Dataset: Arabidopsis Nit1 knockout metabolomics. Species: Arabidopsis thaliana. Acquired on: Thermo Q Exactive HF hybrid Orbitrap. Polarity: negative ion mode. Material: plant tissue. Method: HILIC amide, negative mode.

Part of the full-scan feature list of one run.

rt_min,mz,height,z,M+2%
5.82,256.020,5.5e5,-,-
5.82,242.052,4.1e5,-,-
5.82,487.125,1.7e6,1,5
5.82,473.203,7.4e5,1,-
5.82,221.118,5.0e5,1,-
5.83,128.034,4.4e6,-,-
5.83,173.008,3.3e6,1,2
5.83,185.031,9.9e5,-,-
5.83,112.987,9.5e5,1,-
5.83,89.023,8.5e5,1,-
5.83,228.037,8.4e5,-,-
5.83,115.002,4.8e5,-,-
5.84,498.162,4.5e6,1,5
5.84,544.168,4.3e6,1,6
5.84,129.018,3.3e6,-,-
5.84,561.158,1.5e6,1,5
5.84,310.093,1.4e6,1,-
5.84,85.028,5.9e5,-,-
5.84,534.139,5.6e5,-,-
5.84,594.151,4.7e5,1,-
5.84,347.026,3.1e5,-,-
5.85,365.124,3.7e6,1,3
5.85,94.980,2.1e6,-,-
5.85,287.008,1.6e6,1,5
5.85,89.023,7.5e5,1,-
5.85,535.146,5.8e5,1,-
5.85,113.023,3.3e5,-,-
5.86,91.002,1.9e6,1,-
5.86,838.243,3.1e5,1,-
5.86,197.066,1.9e6,1,-
5.86,179.055,1.0e6,1,-
5.87,191.019,4.0e6,1,-
5.87,460.132,1.8e6,1,6
5.87,435.061,6.3e5,1,-
5.87,132.867,6.0e5,-,-
5.87,101.023,5.0e5,-,-
5.87,223.097,4.8e5,-,-
5.87,134.864,3.9e5,-,-
5.87,197.056,3.9e5,-,-
5.89,374.059,4.7e6,1,10
5.89,121.028,9.7e5,-,-
5.90,149.023,3.7e6,-,-
5.90,129.018,2.9e6,-,-
5.90,406.031,6.6e5,-,-
5.90,147.029,3.2e5,-,-
5.91,208.028,3.2e5,-,-
5.92,593.152,2.7e6,1,7
5.92,533.166,3.8e5,-,-
5.92,223.125,8.7e5,-,-
5.93,164.047,3.0e6,-,-
5.93,71.012,2.8e6,-,-
5.93,84.769,2.7e6,-,-
5.93,91.002,2.1e6,-,-
5.93,225.065,2.0e6,1,-
5.93,193.014,1.3e6,-,-
5.93,179.071,6.8e5,-,-
5.93,75.463,5.5e5,-,-
5.93,519.100,4.7e5,-,-
5.93,340.797,4.3e5,-,-
5.93,85.020,4.2e5,-,-
5.93,513.089,3.2e5,-,-
5.93,237.040,3.1e5,-,-
5.94,84.768,3.7e6,-,-
5.94,321.062,1.9e6,1,-
5.94,75.462,1.3e6,-,-
5.94,207.029,1.1e6,-,-
5.94,231.931,9.1e5,-,-
5.94,701.135,4.3e5,-,-
5.94,346.825,4.2e5,-,-
5.94,355.067,4.1e5,-,-
5.94,331.576,3.8e5,-,-
5.94,75.573,3.7e5,-,-
5.94,396.170,3.2e5,-,-
5.95,128.035,2.1e6,-,-
5.95,337.362,3.9e5,-,-
5.96,115.002,3.0e6,-,-
5.96,208.037,2.8e6,-,-
5.96,121.028,2.8e6,1,-
5.96,371.135,1.2e6,-,-
5.96,337.151,1.0e6,-,-
5.96,163.039,9.6e5,-,-
5.96,85.019,6.7e5,-,-
5.96,169.788,4.4e5,-,-
5.96,323.041,4.1e5,-,-
5.96,135.044,4.0e5,-,-
5.96,165.050,4.0e5,-,-
5.96,128.034,3.8e6,-,-
5.96,71.011,4.7e5,-,-
5.97,419.029,3.1e6,1,-
5.98,817.146,1.0e6,1,-
5.98,98.955,9.5e5,-,-
5.99,575.033,4.9e5,-,-
5.99,144.908,4.1e6,-,-
5.99,241.002,2.0e6,-,-
5.99,557.021,1.4e6,-,-
5.99,119.266,1.2e6,-,-
5.99,379.943,1.0e6,-,-
5.99,225.865,9.8e5,-,-
5.99,80.964,6.7e5,-,-
5.99,119.269,6.3e5,-,-
5.99,283.086,5.8e5,-,-
5.99,310.093,5.5e5,-,-
5.99,196.923,5.3e5,-,-
5.99,146.904,5.0e5,-,-
6.00,438.998,1.7e6,1,-
6.00,258.062,8.0e5,-,-
6.00,320.959,6.1e5,-,-
6.00,545.022,5.2e5,-,-
6.00,563.102,4.1e5,-,-
6.00,95.951,3.4e5,-,-
6.00,285.001,3.3e5,-,-
6.01,527.011,2.0e6,1,9
6.01,111.763,1.5e6,-,-
6.01,111.766,8.0e5,-,-
6.01,100.932,7.3e5,-,-
6.01,895.116,5.2e5,1,34
6.01,787.135,4.4e5,1,-
6.02,91.002,2.1e6,-,-
6.02,369.083,9.5e5,1,-
6.02,372.043,5.6e5,-,-
6.03,496.079,1.6e6,1,-
6.03,129.018,1.4e6,-,-
6.03,485.987,4.7e5,-,-
6.03,101.507,4.1e5,-,-
6.04,115.002,5.9e5,-,-
6.06,293.070,4.0e5,-,-
6.06,182.996,3.5e5,-,-
6.06,439.161,1.8e6,1,5
6.06,535.146,4.1e5,1,-
6.09,323.089,1.9e6,1,-
6.09,139.998,9.6e5,1,-
6.09,175.024,4.8e5,-,-
6.09,181.017,4.1e5,-,-
6.09,188.035,3.3e5,-,-
6.09,128.034,3.8e6,-,-
6.09,191.019,3.0e6,-,-
6.09,129.018,2.4e6,1,-
6.09,91.002,2.0e6,-,-
6.09,469.139,1.0e6,1,-
6.09,463.173,6.6e5,1,-
6.09,89.023,5.5e5,-,-
6.09,145.013,4.7e5,1,-
6.09,161.008,4.7e5,-,-
6.09,85.028,4.3e5,-,-
6.09,132.867,3.9e5,-,-
6.09,101.023,3.4e5,-,-
6.09,147.029,3.1e5,-,-
6.10,228.993,2.4e6,-,-
6.10,361.114,5.7e5,-,-
6.10,353.172,4.7e5,1,-
6.11,100.932,5.4e5,-,-
6.11,416.121,3.8e5,-,-
6.12,418.085,2.3e6,1,8
6.12,659.124,1.6e6,1,11
6.12,267.074,5.7e5,1,-
6.12,225.113,3.2e5,1,-
6.13,341.124,4.9e6,1,2
6.13,463.049,1.1e6,1,-
6.13,228.000,5.1e5,1,33
6.13,217.130,3.8e5,-,-
6.13,355.104,5.5e5,-,-
6.13,236.056,5.2e5,1,-
6.13,514.157,3.8e5,-,-
6.14,99.008,1.5e6,-,-
6.15,236.005,2.7e6,1,2
6.15,111.008,8.3e5,1,-
6.15,345.109,8.2e5,1,-
6.15,325.078,5.7e5,1,-
6.15,356.084,4.1e5,-,-
6.16,142.998,2.0e6,1,-
6.16,133.050,1.4e6,1,-
6.16,241.899,6.1e5,-,-
6.16,347.026,3.4e5,-,-
6.16,124.983,3.3e5,-,-
6.16,500.157,2.3e6,1,-
6.16,495.076,7.0e5,1,-
6.16,446.116,6.6e5,1,8
6.16,549.086,4.9e5,1,-
6.17,339.109,5.0e5,1,-
6.18,695.214,3.2e5,-,-
6.19,187.861,6.1e5,-,-
6.19,448.155,4.9e5,-,-
6.19,214.880,3.7e5,-,-
6.19,189.857,3.4e5,-,-
6.20,223.025,1.7e6,-,-
6.20,100.932,9.7e5,-,-
6.20,393.134,4.9e5,-,-
6.20,427.062,3.8e5,-,-
6.20,194.095,4.5e6,-,-
6.20,357.119,9.3e5,-,-
6.20,368.066,8.6e5,-,-
6.20,384.061,4.9e5,-,-
6.20,376.074,4.1e5,-,-
6.20,404.087,4.0e5,-,-
6.20,96.519,3.5e5,-,-
6.21,534.129,4.7e6,1,-
6.21,550.161,2.2e6,1,-
6.21,388.071,1.3e6,-,-
6.21,217.035,9.5e5,-,-
6.22,81.952,1.1e6,-,-
